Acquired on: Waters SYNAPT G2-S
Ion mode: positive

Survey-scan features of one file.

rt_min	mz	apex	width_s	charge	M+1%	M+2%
8.47	339.158	4.4e2	68	-	-	-
8.47	311.126	3.9e2	108	-	-	-
8.47	156.043	3.2e2	53	-	-	-
8.55	193.132	4.4e2	52	-	-	-
8.55	132.056	4.2e2	104	-	-	-
8.55	225.110	2.3e2	33	-	-	-
8.61	277.178	1.2e3	20	-	-	-
8.61	654.384	1.2e3	15	-	-	-
8.61	231.122	2.1e2	36	-	-	-
8.67	561.360	9.5e2	15	-	-	-
8.67	605.385	9.2e2	17	-	-	-
8.67	319.221	4.6e2	36	-	-	-
8.67	291.195	4.4e2	61	-	-	-
8.75	317.118	1.3e3	20	-	-	-
8.75	638.380	4.9e2	40	-	-	-
8.75	537.309	4.7e2	25	-	-	-
8.80	277.213	1.7e3	20	-	-	-
8.80	278.902	3.6e2	61	-	-	-
8.80	177.113	3.5e2	124	-	-	-
8.80	295.224	2.8e2	84	-	-	-
8.88	529.315	1.7e3	17	-	-	-
8.88	349.235	1.4e3	17	-	-	-
8.88	295.188	9.1e2	20	-	-	-
8.88	383.185	5.5e2	28	-	-	-
8.88	526.837	5.4e2	17	-	-	-
8.88	104.071	3.6e2	96	-	-	-
8.94	327.251	1.6e3	17	-	-	-
8.94	639.407	1.2e3	20	-	-	-
8.94	550.431	1.2e3	28	1	47	-
8.94	226.159	9.6e2	17	-	-	-
8.94	174.089	5.6e2	40	-	-	-
8.94	317.136	4.7e2	97	-	-	-
9.02	291.230	1.8e3	20	-	-	-
9.02	345.238	1.4e3	20	-	-	-
9.02	343.223	9.4e2	28	-	-	-
9.02	363.248	6.5e2	45	-	-	-
9.02	321.204	2.8e2	32	-	-	-
9.02	235.168	2.3e2	64	-	-	-
9.08	363.251	1.2e3	32	-	-	-
9.08	321.239	8.8e2	28	-	-	-
9.08	282.222	7.4e2	89	-	-	-
9.08	242.848	6.3e2	73	-	-	-
9.08	349.181	3.3e2	159	-	-	-
9.08	338.107	2.5e2	23	-	-	-
9.14	350.266	1.6e3	15	-	-	-
9.14	376.317	1.0e3	20	1	31	-
9.14	315.231	6.1e2	28	-	-	-
9.14	536.164	5.4e2	28	1	56	-
9.14	541.120	4.2e2	23	-	-	-
9.14	322.867	3.9e2	68	-	-	-
9.14	388.851	3.9e2	53	-	-	-
9.14	227.127	3.9e2	28	-	-	-
9.14	158.154	2.7e2	32	-	-	-
9.22	305.245	1.7e3	20	-	-	-
9.22	279.094	1.0e3	76	-	-	-
9.22	307.223	6.1e2	35	-	-	-
9.22	307.191	5.0e2	44	-	-	-
9.22	368.872	4.6e2	48	-	-	-
9.22	303.229	3.6e2	28	-	-	-
9.22	563.499	3.0e2	33	-	-	-
9.22	118.066	2.8e2	45	-	-	-
9.22	327.194	2.6e2	40	-	-	-
9.22	603.535	2.6e2	28	-	-	-
9.22	365.264	2.3e2	45	-	-	-
9.22	244.845	2.3e2	40	-	-	-
9.28	487.359	1.5e3	25	-	-	-
9.28	561.395	1.4e3	16	-	-	-
9.28	251.046	8.8e2	20	-	-	-
9.28	220.112	6.9e2	112	-	-	-
9.28	230.248	5.4e2	93	-	-	-
9.28	456.839	5.3e2	51	-	-	-
9.28	200.863	5.0e2	88	-	-	-
9.28	373.219	4.6e2	76	-	-	-
9.28	207.100	3.6e2	72	-	-	-
9.28	308.207	3.1e2	43	-	-	-
9.28	151.087	2.9e2	124	-	-	-
9.28	222.909	2.7e2	76	-	-	-
9.28	267.121	2.5e2	41	-	-	-
9.35	429.320	1.3e3	28	-	-	-
9.35	420.884	9.3e2	76	-	-	-
9.35	239.089	9.0e2	84	-	-	-
9.35	333.278	7.1e2	13	-	-	-
9.35	185.889	5.8e2	32	-	-	-
9.35	329.243	5.5e2	16	-	-	-
9.35	622.468	4.4e2	28	-	-	-
9.35	273.094	4.1e2	79	-	-	-
9.35	338.342	3.9e2	36	-	-	-
9.35	429.244	3.8e2	41	-	-	-
9.35	365.106	3.6e2	61	-	-	-
9.35	329.158	3.5e2	53	-	-	-
9.35	832.682	2.8e2	23	-	-	-
9.35	582.780	2.5e2	25	-	-	-
9.41	301.075	1.8e3	139	1	21	-
9.41	179.064	1.3e3	261	-	-	-
9.41	362.304	9.3e2	16	-	-	-
9.41	236.168	8.0e2	116	-	-	-
9.41	135.003	7.8e2	159	-	-	-
9.41	271.151	7.2e2	119	-	-	-
9.41	566.889	6.9e2	53	-	-	-
9.41	224.029	6.4e2	48	-	-	-
9.41	319.259	5.3e2	36	-	-	-
9.41	138.055	4.1e2	56	-	-	-
9.41	265.141	3.7e2	80	-	-	-
9.41	304.300	3.5e2	112	-	-	-
9.41	230.073	3.5e2	79	-	-	-
9.41	161.019	3.4e2	84	-	-	-
9.41	182.058	2.9e2	60	-	-	-
9.41	329.230	2.9e2	25	-	-	-
9.41	833.685	2.8e2	64	-	-	-
9.41	156.081	2.7e2	71	-	-	-
9.41	323.183	2.7e2	84	-	-	-
9.41	150.092	2.5e2	48	-	-	-
9.41	126.067	2.0e2	40	-	-	-
9.41	248.166	1.8e2	33	-	-	-
9.49	373.234	1.8e3	12	-	-	-
9.49	171.150	1.6e3	212	1	19	-
9.49	327.230	1.4e3	23	-	-	-
9.49	166.085	1.2e3	104	-	-	-
9.49	252.876	1.2e3	68	-	-	-
9.49	199.181	1.1e3	69	-	-	-
9.49	187.127	1.1e3	95	-	-	-
9.49	320.863	9.6e2	49	-	-	-
9.49	243.120	9.2e2	139	-	-	-
9.49	174.082	9.1e2	59	-	-	-
9.49	185.115	8.8e2	214	-	-	-
9.49	279.194	7.7e2	126	-	-	-
9.49	146.981	7.4e2	75	-	-	-
9.49	193.131	7.3e2	43	-	-	-
9.49	128.954	6.9e2	61	-	-	-
9.49	218.109	6.0e2	95	-	-	-
9.49	152.119	5.0e2	52	-	-	-
9.49	498.904	4.9e2	25	-	-	-
9.49	446.886	4.6e2	59	-	-	-
9.49	136.022	4.3e2	64	-	-	-
9.49	218.920	4.3e2	108	-	-	-
9.49	136.049	4.3e2	40	-	-	-
9.49	624.846	3.8e2	64	-	-	-
9.49	351.156	3.8e2	36	-	-	-
9.49	226.158	3.7e2	158	-	-	-
9.49	760.818	3.6e2	83	-	-	-
9.49	199.096	3.5e2	44	-	-	-
9.49	114.092	3.3e2	64	-	-	-
9.49	524.825	3.3e2	127	-	-	-
9.49	359.204	3.3e2	115	-	-	-
9.49	259.093	3.2e2	44	-	-	-
9.49	329.193	2.9e2	96	-	-	-
9.49	182.896	2.8e2	41	-	-	-
9.49	100.077	2.5e2	31	-	-	-
9.55	261.110	1.8e3	278	1	21	-
9.55	171.100	1.3e3	100	-	-	-
9.55	256.264	1.3e3	16	-	-	-
9.55	575.413	1.3e3	25	-	-	-
9.55	213.146	1.1e3	52	-	-	-
9.55	531.384	1.1e3	33	-	-	-
9.55	174.128	9.5e2	172	-	-	-
9.55	315.178	9.1e2	257	-	-	-
9.55	233.078	8.3e2	61	-	-	-
9.55	231.121	6.3e2	136	-	-	-
9.55	221.163	5.5e2	56	-	-	-
9.55	391.281	5.3e2	15	-	-	-
9.55	838.836	4.3e2	76	-	-	-
9.55	221.114	3.3e2	64	-	-	-
9.55	289.176	3.0e2	76	-	-	-
9.55	273.132	2.9e2	80	-	-	-
9.55	664.517	2.9e2	33	-	-	-
9.55	268.850	2.7e2	84	-	-	-
9.55	191.130	2.7e2	64	-	-	-
9.55	660.800	2.5e2	35	-	-	-
9.55	148.114	2.0e2	28	-	-	-
9.61	261.131	9.9e2	72	-	-	-
9.61	259.116	5.0e2	72	-	-	-
9.61	350.253	4.5e2	103	-	-	-
9.61	329.209	3.9e2	56	-	-	-
9.61	305.157	3.9e2	202	-	-	-
9.61	592.814	3.8e2	69	-	-	-
9.61	325.198	3.7e2	84	-	-	-
9.61	325.234	3.7e2	64	-	-	-
9.61	271.114	2.8e2	36	-	-	-
9.69	215.089	7.6e2	95	-	-	-
9.69	313.163	4.3e2	36	-	-	-
9.69	800.692	3.6e2	48	-	-	-
9.74	230.142	1.2e3	235	-	-	-
9.74	250.177	9.6e2	24	-	-	-
9.74	353.265	9.5e2	21	-	-	-
9.74	118.087	8.0e2	60	-	-	-
9.74	294.939	6.1e2	76	-	-	-
9.74	125.072	5.6e2	109	-	-	-
9.74	107.061	5.1e2	96	-	-	-
9.74	770.846	4.6e2	64	-	-	-
9.74	287.146	4.3e2	127	-	-	-
9.74	488.872	4.1e2	104	-	-	-
9.74	556.858	3.5e2	36	-	-	-
9.74	237.110	3.0e2	95	-	-	-
9.74	164.106	2.8e2	48	-	-	-
9.74	184.111	2.6e2	83	-	-	-
9.74	249.110	1.9e2	40	-	-	-
9.82	114.067	9.3e2	89	-	-	-
9.82	138.103	9.2e2	108	-	-	-
9.82	137.108	7.5e2	257	-	-	-
9.82	378.900	6.0e2	88	-	-	-
